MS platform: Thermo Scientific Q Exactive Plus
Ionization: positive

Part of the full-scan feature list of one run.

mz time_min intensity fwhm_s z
235.110 5.26 7.3e5 4 2
339.119 5.26 5.7e5 3 -
289.176 5.27 1.2e6 4 1
245.186 5.29 1.7e6 4 1
318.166 5.29 6.2e5 4 1
174.113 5.29 5.0e5 5 -
208.061 5.33 2.9e6 4 1
162.055 5.33 7.6e5 4 -
234.134 5.33 5.2e5 5 -
312.179 5.33 4.9e5 3 2
564.287 5.35 5.5e5 4 1
262.119 5.35 5.4e5 3 -
309.615 5.36 3.4e6 3 2
457.218 5.36 1.5e6 4 1
722.345 5.36 7.4e5 4 1
377.182 5.36 6.5e5 4 1
221.165 5.40 1.4e6 4 1
318.155 5.40 1.3e6 4 1
195.088 5.40 5.0e5 5 -
217.097 5.41 2.8e6 4 1
295.165 5.41 2.2e6 3 1
181.134 5.43 2.2e6 4 1
323.170 5.43 5.6e5 4 -
288.192 5.44 5.5e5 4 1
264.134 5.45 7.1e5 4 1
223.154 5.46 5.8e5 12 -
88.076 5.48 2.5e6 43 -
349.183 5.48 1.2e6 4 1
265.155 5.48 9.4e5 5 1
107.049 5.48 9.2e5 6 1
298.150 5.48 6.1e5 5 -
269.150 5.49 3.4e6 4 -
323.665 5.49 7.3e5 5 2
219.113 5.50 5.2e5 4 -
407.239 5.52 3.0e6 8 1
632.271 5.52 2.3e6 3 1
404.249 5.52 9.6e5 8 1
263.139 5.54 3.3e6 30 -
312.202 5.55 2.2e6 5 1
267.144 5.55 1.7e6 3 1
239.149 5.55 9.8e5 7 1
264.143 5.57 4.8e5 31 -
386.238 5.59 2.7e6 3 1
245.186 5.59 2.3e6 4 1
341.181 5.59 1.4e6 3 1
153.139 5.60 3.4e6 4 1
197.128 5.60 2.1e6 3 1
136.112 5.60 1.4e6 4 1
318.202 5.60 4.8e5 4 -
393.213 5.61 7.5e5 4 1
412.486 5.61 6.5e5 4 2
238.108 5.62 9.1e5 4 1
412.737 5.62 6.0e5 4 -
204.123 5.63 1.3e6 4 1
346.197 5.63 5.5e5 4 1
462.244 5.65 4.5e5 4 1
361.233 5.67 4.8e5 5 1
303.192 5.68 1.7e6 4 1
158.097 5.69 2.3e6 4 1
214.086 5.69 1.5e6 3 1
393.152 5.69 6.4e5 3 1
195.131 5.70 7.8e5 3 2
732.857 5.70 4.3e5 4 2
297.191 5.72 1.9e6 5 1
342.249 5.72 1.4e6 5 1
175.108 5.72 6.8e5 4 -
215.176 5.72 4.9e5 4 -
267.134 5.75 1.7e6 5 1
277.158 5.75 4.3e5 4 -
252.102 5.76 8.8e5 4 2
229.097 5.78 8.4e5 3 1
238.201 5.83 6.3e5 7 1
367.196 5.83 5.1e5 3 -
202.139 5.84 2.8e6 3 2
193.144 5.84 8.4e5 5 1
361.233 5.84 4.5e5 6 1
448.275 5.86 8.6e5 8 1
393.209 5.86 8.0e5 2 1
633.820 5.86 5.8e5 2 2
239.139 5.88 1.1e6 6 1
174.113 5.89 1.5e6 4 1
377.146 5.91 2.2e6 4 1
206.085 5.93 5.5e5 4 -
310.176 5.95 3.5e6 6 2
88.076 5.95 2.4e6 24 -
416.213 5.95 5.8e5 15 1
304.166 5.96 5.7e5 4 1
430.265 5.97 1.8e6 3 1
385.207 5.97 1.1e6 3 1
166.086 5.97 4.3e5 9 -
269.175 5.99 2.2e6 3 1
273.217 6.00 9.8e5 3 1
158.097 6.00 8.4e5 5 1
214.086 6.00 4.4e5 4 1
245.186 6.01 3.3e6 4 1
215.107 6.01 4.6e5 3 2
342.177 6.03 7.7e5 7 1
195.131 6.03 7.7e5 3 2
216.114 6.04 1.2e6 3 2
171.590 6.04 8.5e5 3 2
